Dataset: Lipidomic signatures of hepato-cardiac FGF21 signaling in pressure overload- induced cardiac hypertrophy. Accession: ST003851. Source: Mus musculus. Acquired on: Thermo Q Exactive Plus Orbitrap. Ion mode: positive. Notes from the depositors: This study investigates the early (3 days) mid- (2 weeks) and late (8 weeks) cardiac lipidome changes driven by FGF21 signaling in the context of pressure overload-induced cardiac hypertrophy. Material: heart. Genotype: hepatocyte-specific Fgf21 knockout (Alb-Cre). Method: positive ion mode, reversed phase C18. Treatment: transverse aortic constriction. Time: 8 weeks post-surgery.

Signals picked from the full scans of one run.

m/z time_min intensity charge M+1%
788.6188 13.12 6.1e5 - -
482.4057 13.12 5.8e5 - -
529.4149 13.12 5.7e5 - -
212.1476 13.12 5.7e5 - -
590.4273 13.12 5.4e5 - -
638.6094 13.19 1.0e6 - -
321.2537 13.19 5.8e5 - -
202.1804 13.22 5.9e5 - -
193.0974 13.22 5.5e5 - -
283.2381 13.25 6.4e5 - -
188.1647 13.25 6.1e5 - -
685.6253 13.28 9.7e5 - -
340.3939 13.28 9.6e5 - -
834.6016 13.28 6.3e5 - -
269.1762 13.37 6.1e5 - -
801.7287 13.40 7.5e5 - -
984.8802 13.43 6.1e5 - -
163.0868 13.43 5.5e5 - -
193.1612 13.43 5.3e5 - -
285.1809 13.46 6.0e5 - -
262.2028 13.46 5.9e5 - -
238.1995 13.46 5.5e5 - -
338.3417 13.49 7.9e5 - -
242.2057 13.49 6.4e5 - -
275.1755 13.49 5.5e5 - -
642.6305 13.55 7.5e5 - -
197.1845 13.55 5.1e5 - -
295.2492 13.59 5.3e5 - -
816.7210 13.62 6.2e5 - -
304.2020 13.62 5.5e5 - -
151.1120 13.62 5.3e5 - -
253.2217 13.62 5.2e5 - -
279.1816 13.64 5.5e5 - -
183.1574 13.64 5.2e5 - -
776.6543 13.67 1.0e6 - -
236.2121 13.67 5.9e5 - -
256.1909 13.70 6.3e5 - -
193.0974 13.70 6.2e5 - -
268.2383 13.80 6.4e5 - -
162.1028 13.80 5.0e5 - -
663.4547 13.83 9.6e5 - -
200.1839 13.83 6.9e5 - -
664.6249 13.83 5.9e5 - -
242.1500 13.83 5.8e5 - -
749.5464 13.83 5.5e5 - -
722.5282 13.92 7.1e5 - -
307.2129 13.92 6.2e5 - -
236.1397 13.92 5.6e5 - -
280.2382 13.92 5.5e5 - -
173.1287 14.01 7.9e5 - -
284.2122 14.01 6.4e5 - -
255.1816 14.01 6.1e5 - -
396.3324 14.01 6.1e5 - -
291.2373 14.01 5.4e5 - -
256.1657 14.04 5.7e5 - -
220.1528 14.07 7.8e5 - -
699.2568 14.07 5.5e5 - -
282.2176 14.10 7.1e5 - -
155.1545 14.10 6.4e5 - -
193.1612 14.10 6.0e5 - -
152.1436 14.13 6.8e5 - -
252.1788 14.13 6.4e5 - -
317.2451 14.13 5.3e5 - -
159.1211 14.16 6.4e5 - -
256.1909 14.19 6.6e5 - -
185.2014 14.19 6.0e5 - -
288.2435 14.22 5.2e5 - -
573.4411 14.25 6.3e5 - -
157.0973 14.25 6.1e5 - -
244.2020 14.25 5.9e5 - -
161.1156 14.28 7.4e5 - -
209.1762 14.28 7.2e5 - -
284.2525 14.28 5.5e5 - -
228.1345 14.31 6.9e5 - -
160.0970 14.31 6.6e5 - -
178.0865 14.34 6.8e5 - -
280.2383 14.34 6.4e5 - -
202.1804 14.34 5.9e5 - -
197.1845 14.34 5.6e5 - -
280.2212 14.37 5.7e5 - -
272.2121 14.43 5.9e5 - -
242.2057 14.46 6.9e5 - -
187.1233 14.49 6.8e5 - -
193.0974 14.49 6.3e5 - -
188.1648 14.49 5.4e5 - -
269.1762 14.52 7.6e5 - -
308.1970 14.52 5.8e5 - -
228.1345 14.55 6.5e5 - -
238.2026 14.58 1.0e6 - -
155.1545 14.58 7.9e5 - -
263.1947 14.58 7.1e5 - -
236.2122 14.58 7.0e5 - -
266.1976 14.61 9.5e5 - -
279.1816 14.61 8.8e5 - -
304.2021 14.61 8.6e5 - -
321.2537 14.61 8.5e5 - -
162.0915 14.61 8.5e5 - -
224.1869 14.61 7.7e5 - -
317.2337 14.61 7.6e5 - -
178.0865 14.67 6.9e5 - -
